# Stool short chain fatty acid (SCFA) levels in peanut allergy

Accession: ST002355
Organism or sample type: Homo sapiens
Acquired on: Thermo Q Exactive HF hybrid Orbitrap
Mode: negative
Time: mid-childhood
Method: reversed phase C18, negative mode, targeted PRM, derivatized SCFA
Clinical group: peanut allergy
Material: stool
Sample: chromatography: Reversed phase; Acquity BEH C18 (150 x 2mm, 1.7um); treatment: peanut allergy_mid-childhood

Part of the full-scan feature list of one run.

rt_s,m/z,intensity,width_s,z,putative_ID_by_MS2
246,218.9632,3.0e4,16,-,
246,322.8871,2.6e4,18,-,
246,205.8395,7.5e5,56,-,
246,207.8365,7.3e5,57,-,
246,163.8967,3.2e5,15,-,
246,184.9154,2.9e5,100,-,
246,194.9239,2.8e5,30,-,
246,197.8075,2.4e5,25,-,
246,195.8104,1.9e5,21,-,
246,157.8622,6.1e4,10,-,
246,219.9499,5.9e4,18,-,
246,177.8442,4.0e4,28,-,
246,250.8876,3.6e4,20,-,
246,201.8017,2.7e4,17,-,
247,174.8865,9.0e4,42,-,
247,159.8593,4.1e4,9,-,
247,211.8305,3.1e4,54,-,
247,309.8567,6.0e4,20,-,
247,261.8512,1.9e5,65,-,
247,165.8937,9.6e4,15,-,
247,261.8926,5.7e4,97,-,
247,171.8311,5.2e4,6,-,
247,155.8648,3.9e4,12,-,
247,164.8968,3.7e4,12,-,
247,218.8537,3.4e4,12,-,
247,262.8514,3.3e4,35,-,
247,224.9212,3.2e4,38,-,
247,201.9058,2.9e4,44,-,
248,192.9284,6.8e5,33,-,
248,307.8752,3.2e4,46,-,
248,232.0034,3.2e5,5,1,
248,324.8590,3.5e4,36,-,
248,264.8595,2.6e4,14,-,
248,208.9342,8.2e4,77,-,
249,253.9552,7.3e4,80,-,
249,171.8309,6.0e4,4,-,
249,203.8441,5.6e4,54,-,
249,329.8388,5.2e4,46,1,
250,213.8729,2.9e4,46,-,
250,251.8223,2.7e4,26,-,
250,309.8703,2.6e4,54,-,
251,263.8896,4.3e4,96,-,
251,209.9350,4.0e4,42,1,
251,176.8835,3.2e4,34,-,
251,350.8587,2.7e4,59,-,
253,241.8920,7.2e4,68,-,
253,273.9186,4.5e4,98,-,
253,170.9436,4.8e4,5,-,
253,239.9030,1.1e5,116,-,
254,241.8825,1.1e5,82,1,
254,331.9328,7.5e4,112,-,
254,170.9435,5.3e4,1,-,
255,185.9156,3.6e4,71,-,
256,232.9148,2.9e4,8,-,
256,281.9502,4.1e5,147,-,
256,420.8417,4.3e4,65,-,
256,311.8337,3.5e4,41,-,
256,271.9215,1.2e5,99,-,
256,349.9378,5.1e4,100,-,
257,279.9549,3.4e4,100,-,
257,282.9499,2.9e4,95,-,
258,235.9441,7.3e4,118,-,
258,171.8312,7.1e4,9,-,
258,286.9084,2.9e4,85,-,
259,170.9435,5.4e4,5,-,
260,352.8540,1.7e5,99,1,
260,252.9164,5.2e4,104,-,
261,352.8723,2.6e4,62,-,
261,223.9020,2.6e4,43,-,
261,170.9436,5.0e4,13,-,
261,356.8310,3.3e4,66,-,
262,233.9467,3.6e4,66,-,
262,189.9207,4.2e4,32,-,
264,365.8839,4.1e4,169,-,
267,235.8608,2.6e4,10,-,
267,160.9347,3.8e4,91,-,
267,232.9148,2.9e4,34,-,
267,303.9138,3.0e5,239,-,
270,327.9742,4.0e4,98,-,
271,289.0241,2.7e4,3,-,
271,235.9900,2.6e4,10,-,
272,283.9135,2.8e4,114,-,
274,170.9435,4.3e4,1,-,
275,292.0691,2.7e4,4,-,
277,170.9435,4.7e4,4,-,
278,235.8608,2.6e4,9,-,
279,173.8285,3.7e4,95,-,
279,235.9901,2.7e4,4,-,
279,170.9435,5.1e4,3,-,
282,430.9844,4.4e4,4,1,
282,170.9435,4.3e4,1,-,
283,441.0132,3.8e5,3,1,
283,445.0073,1.1e5,4,1,
283,432.9814,6.8e4,3,1,
283,395.0076,3.0e4,3,-,
283,397.0047,2.7e4,3,-,
283,181.1538,5.0e4,4,1,
284,170.9435,4.1e4,2,-,
285,210.0516,9.9e4,4,-,
286,170.9435,4.7e4,2,-,
287,167.8360,2.5e5,98,-,
287,229.9877,5.6e4,4,-,
288,170.9435,4.6e4,2,-,
289,224.0675,3.4e4,4,-,
290,268.0578,3.1e4,3,-,
290,169.8332,2.7e5,61,-,
291,170.9436,4.7e4,8,-,
293,171.8311,9.1e4,51,-,
293,232.9147,2.7e4,3,-,
300,170.9435,4.4e4,2,-,
302,289.0946,3.5e4,4,1,
302,170.9435,4.7e4,3,-,
305,170.9435,4.5e4,4,-,
305,427.1474,4.1e4,3,1,
308,323.1000,2.5e4,3,-,
308,175.1160,5.2e4,3,1,
309,170.9435,4.5e4,3,-,
309,180.9229,3.0e4,4,-,
310,331.0663,2.8e5,3,1,
310,230.7662,4.4e4,5,-,
310,399.0537,4.1e4,4,-,
310,263.0787,5.5e6,3,1,
310,299.0554,1.9e5,3,1,
310,408.0014,8.1e4,3,1,
310,381.0148,8.0e4,3,1,
310,234.7615,3.8e4,4,-,
310,361.0558,2.6e4,3,-,
311,326.0745,1.3e5,3,1,
311,264.0761,7.8e4,3,1,
311,361.0464,4.5e4,4,1,
311,180.9229,3.2e4,11,-,
311,359.9696,5.4e4,4,-,
311,232.7639,5.2e4,5,-,
311,361.9674,4.1e4,4,-,
311,321.0374,3.5e4,4,-,
311,171.8311,5.7e4,2,-,
312,170.9435,4.3e4,2,-,
314,170.9435,4.7e4,3,-,
315,171.8311,9.2e4,29,-,
317,282.0734,5.5e4,3,1,
318,170.9435,4.7e4,4,-,
318,232.9148,2.5e4,23,-,
321,170.9436,4.8e4,2,-,
321,166.0139,3.4e4,1,-,
322,241.1082,2.7e4,3,-,
322,268.1134,4.9e4,4,1,
322,265.0945,3.6e4,3,-,
323,232.9148,2.6e4,4,-,
323,170.9436,4.5e4,4,-,
324,290.0535,7.1e4,3,1,
329,224.0675,6.4e5,3,1,
329,260.0446,3.0e4,3,-,
330,170.9435,4.3e4,5,-,
330,180.9229,2.5e4,11,-,
331,173.0813,2.9e4,5,-,
332,216.0179,5.8e4,9,1,
332,180.0408,1.2e6,9,1,
332,278.9301,2.7e4,8,-,
333,243.0371,5.2e4,9,-,
334,276.9323,4.4e4,8,-,
335,252.0627,7.3e5,4,1,C10H10N3O5-
335,170.9435,4.5e4,3,1,
335,320.0502,4.3e4,4,1,
337,170.9435,4.7e4,4,-,
339,232.9147,2.7e4,13,-,
341,170.9435,4.6e4,2,-,
341,180.9229,3.3e4,7,-,
343,180.9229,4.1e4,4,-,
343,230.7662,4.0e4,12,-,
343,164.9467,1.2e5,2,-,
343,197.0170,9.8e4,2,-,
343,226.9947,8.1e4,121,-,
343,294.9701,2.8e4,6,-,
343,194.1037,4.6e4,4,-,
343,178.0251,4.3e4,5,-,
344,341.9985,1.0e5,6,1,
344,170.9435,5.7e4,4,-,
344,297.9620,4.5e4,6,-,
344,331.9699,3.6e4,6,-,
344,234.0496,3.5e4,6,-,
344,296.9723,2.8e4,6,-,
344,196.0694,3.3e5,6,-,
344,395.1593,6.1e4,4,-,
344,233.0525,2.9e6,6,1,
344,260.0717,7.6e5,6,1,
344,243.0814,4.5e5,6,1,
344,198.0726,3.7e5,6,-,
344,293.9669,2.6e5,7,-,
344,431.1362,7.6e4,4,1,
344,295.0529,4.5e4,6,-,
344,287.1079,3.9e4,5,-,
344,232.0463,3.3e4,5,-,
345,197.0753,3.5e7,6,1,
345,232.0307,2.6e5,5,1,
345,295.9644,1.7e5,7,-,
345,164.9468,1.2e5,108,-,
345,409.9862,1.0e5,6,-,
345,265.0636,8.2e4,6,-,
345,315.0121,7.1e4,6,-,
345,295.0436,5.6e4,6,-,
345,153.0519,5.5e4,5,-,
345,321.9409,5.4e4,7,-,
345,232.7639,5.1e4,12,-,
345,299.0012,5.0e4,6,-,
345,428.1173,4.8e4,3,1,
345,226.9111,4.6e4,13,-,
345,450.0716,4.3e4,5,-,
345,294.9746,4.2e4,5,-,
345,152.0457,3.8e4,4,-,
345,262.0447,2.9e4,4,-,
345,257.0529,2.1e5,6,1,
345,311.0691,1.3e5,5,1,
345,292.9459,4.6e4,6,-,
345,187.0065,2.7e4,30,-,
345,154.0692,4.4e4,5,-,
345,303.9956,3.6e4,6,-,
345,392.1409,3.0e4,4,-,
346,194.0568,9.9e6,5,1,
346,230.0337,8.2e5,5,1,
346,195.0538,1.1e5,5,1,
346,323.9378,3.4e4,7,-,
346,338.9797,2.9e4,5,-,
346,240.0625,1.0e5,5,1,
346,330.0946,3.5e5,3,1,
346,284.0890,1.2e5,3,1,
346,290.9480,7.4e4,5,-,
346,180.9229,3.9e4,2,-,
346,308.0502,2.9e4,5,-,
347,197.1253,2.2e5,4,1,
347,206.0566,9.4e4,3,1,
347,320.0657,8.1e4,3,1,
347,398.0821,3.1e4,3,-,
347,212.9789,3.9e4,58,-,
347,197.0274,1.2e5,2,-,
347,194.0099,4.7e4,2,-,
348,234.7614,3.6e4,12,-,
348,220.0613,5.1e4,3,1,
349,170.9435,4.3e4,4,-,
351,305.0643,3.3e4,6,-,
353,170.9435,4.4e4,3,-,
353,194.9239,9.9e4,74,-,
353,171.8310,8.1e4,62,-,
354,169.8333,2.6e5,61,-,
355,257.8193,5.6e4,64,-,
355,180.9229,2.6e4,4,-,
355,267.8482,2.9e4,65,-,
355,170.9435,4.3e4,2,-,
356,167.8360,2.3e5,63,-,
356,255.8222,5.4e4,64,-,
357,341.0894,6.3e4,3,1,
357,189.1319,5.2e4,3,-,
358,170.9435,4.1e4,1,-,
358,200.9973,2.5e4,4,-,
359,170.9435,4.5e4,3,-,
361,284.0891,6.3e4,4,1,
365,233.9536,2.4e5,3,1,
366,266.0785,1.6e5,3,1,
366,168.9887,2.8e4,72,-,
367,353.1470,9.1e4,3,-,
367,170.9435,4.6e4,7,1,
368,170.9435,3.8e4,1,-,
369,154.0137,1.4e5,3,1,
369,170.9435,4.3e4,2,-,
370,321.1141,4.5e4,3,1,
371,170.9435,4.5e4,2,-,
373,173.8285,3.2e4,63,-,
376,257.0682,4.0e5,3,1,C12H9N4O3-
376,353.9590,5.5e4,3,1,
378,294.1291,3.0e4,3,-,
378,284.1415,5.8e4,3,1,
380,282.0734,6.1e4,3,1,
380,170.9435,4.3e4,9,-,
384,170.9435,4.5e4,10,-,
386,292.0579,3.0e4,3,-,
388,264.0628,1.8e5,3,1,
389,303.1102,3.0e4,3,1,
394,170.9435,4.4e4,4,-,
396,238.0832,1.7e5,3,1,
396,337.1158,3.2e4,3,1,
397,280.0941,3.2e4,3,-,
398,170.9435,4.4e4,5,-,
399,266.1149,1.2e5,4,1,
401,234.0521,1.8e5,3,1,
403,314.0998,1.6e5,3,1,
403,268.0942,1.1e5,3,1,
403,304.0709,5.4e4,3,1,
405,187.0971,1.7e5,5,1,
406,282.1290,3.0e4,6,-,
406,319.1050,2.6e4,3,1,
410,206.0569,5.7e4,4,1,
411,171.8313,3.4e4,2,-,
411,180.9229,3.4e4,21,-,
412,230.7661,3.5e4,10,-,
412,176.8167,2.5e4,11,-,
412,325.1177,3.0e4,3,-,
413,337.9694,5.2e4,4,-,
413,214.1010,5.1e5,4,-,
413,327.0973,2.0e5,4,1,
413,315.0298,6.8e4,4,-,
413,311.0030,5.2e4,5,-,
413,311.0719,5.1e4,4,-,
413,180.9229,4.0e4,3,-,
413,296.0889,2.6e4,3,-,
414,249.0809,4.1e6,4,1,
414,259.1098,6.5e5,4,1,
414,309.9951,3.6e5,5,1,
414,358.0270,1.2e5,4,1,
414,331.0403,6.7e4,4,-,
414,482.1280,6.5e4,4,-,
414,303.1361,3.5e4,4,-,
414,339.9661,3.4e4,4,-,
414,213.1037,4.9e7,4,1,
414,276.0999,1.1e6,5,1,
414,463.1929,1.4e5,4,1,
414,170.9436,5.9e4,85,-,
414,320.0238,3.9e4,4,-,
414,347.9981,2.9e4,5,-,
414,170.0976,2.9e4,4,-,
414,317.0250,2.6e4,3,-,
414,212.0978,1.4e6,4,-,
414,427.2159,1.5e5,3,1,
414,426.0146,1.2e5,4,-,
414,281.0918,1.1e5,4,-,
414,313.9904,5.8e4,5,-,
414,311.0813,4.3e4,4,-,
414,250.0717,4.1e4,3,-,
414,484.1235,2.9e4,4,-,
415,259.0012,1.2e5,81,-,
415,248.0747,1.1e5,4,-,
415,244.9854,9.5e4,51,-,
415,180.9887,4.3e4,44,-,
415,313.0009,3.7e4,4,-,
415,250.0782,4.9e4,4,-,
415,275.0939,2.8e4,4,-,
416,232.9147,3.5e4,149,-,
416,178.8148,3.7e4,10,-,
416,244.0494,4.2e5,4,1,
416,208.0725,6.8e6,4,1,
416,254.0783,7.1e4,4,-,
416,234.7614,3.3e4,10,-,
416,180.9229,3.1e4,2,-,
417,209.0698,8.0e4,4,1,
417,306.9614,4.5e4,4,-,
417,271.0687,1.4e5,4,1,
417,232.7638,4.2e4,10,-,
418,304.9637,6.8e4,4,-,
420,167.8360,1.9e5,64,-,
420,316.0941,1.0e5,3,1,
420,255.8222,3.9e4,65,-,
420,166.0138,3.0e4,1,-,
423,169.8332,1.9e5,63,-,
425,319.0800,3.2e4,3,1,
425,171.8311,6.4e4,14,-,
425,173.8285,2.6e4,63,-,
426,287.0447,3.8e4,3,-,
427,257.8193,3.7e4,65,-,
431,409.0771,2.7e4,3,1,
432,341.0894,4.8e5,3,1,
432,377.0662,3.6e4,3,1,
432,387.0952,3.5e4,3,1,
439,266.0785,6.3e5,4,1,
439,234.0521,1.8e5,4,1,
439,302.0552,4.3e4,4,-,
439,329.0742,3.7e4,4,1,
440,260.0444,2.5e5,3,1,
440,306.0499,1.8e5,3,1,
440,296.0210,2.5e4,2,-,
440,203.1477,4.1e4,3,1,
441,171.8311,6.8e4,50,-,
444,296.1446,1.5e5,4,-,
445,272.0350,4.8e5,3,1,
445,255.1240,3.0e4,3,-,
446,253.0508,5.0e4,3,1,
449,321.1921,3.0e4,16,1,
451,378.1675,3.0e4,3,1,
453,203.1477,7.8e4,3,1,
455,378.1675,3.3e4,3,1,
456,255.0664,7.1e4,3,1,
458,220.0725,3.3e4,4,-,
463,241.0388,2.6e4,3,-,
464,287.0447,3.9e4,3,-,
464,361.1873,3.4e4,3,1,
464,182.9880,8.7e4,74,-,
464,315.1815,3.9e4,3,1,
464,220.0726,8.5e4,4,-,
464,213.0153,2.7e4,47,-,
465,228.9940,8.4e4,62,-,
467,265.9260,2.3e5,3,1,
468,284.0713,6.5e4,3,1,
469,302.1823,3.0e4,3,-,
469,252.0991,2.4e5,3,1,
472,296.1082,4.8e4,3,1,
472,280.0941,1.1e5,3,1,
472,250.1026,4.9e4,3,1,
474,201.1128,6.3e4,9,-,
474,247.0837,3.1e4,3,-,
474,293.0895,3.0e4,3,-,
476,277.0468,2.8e5,3,1,
476,173.9957,8.5e4,4,1,
476,184.0246,6.1e4,4,1,
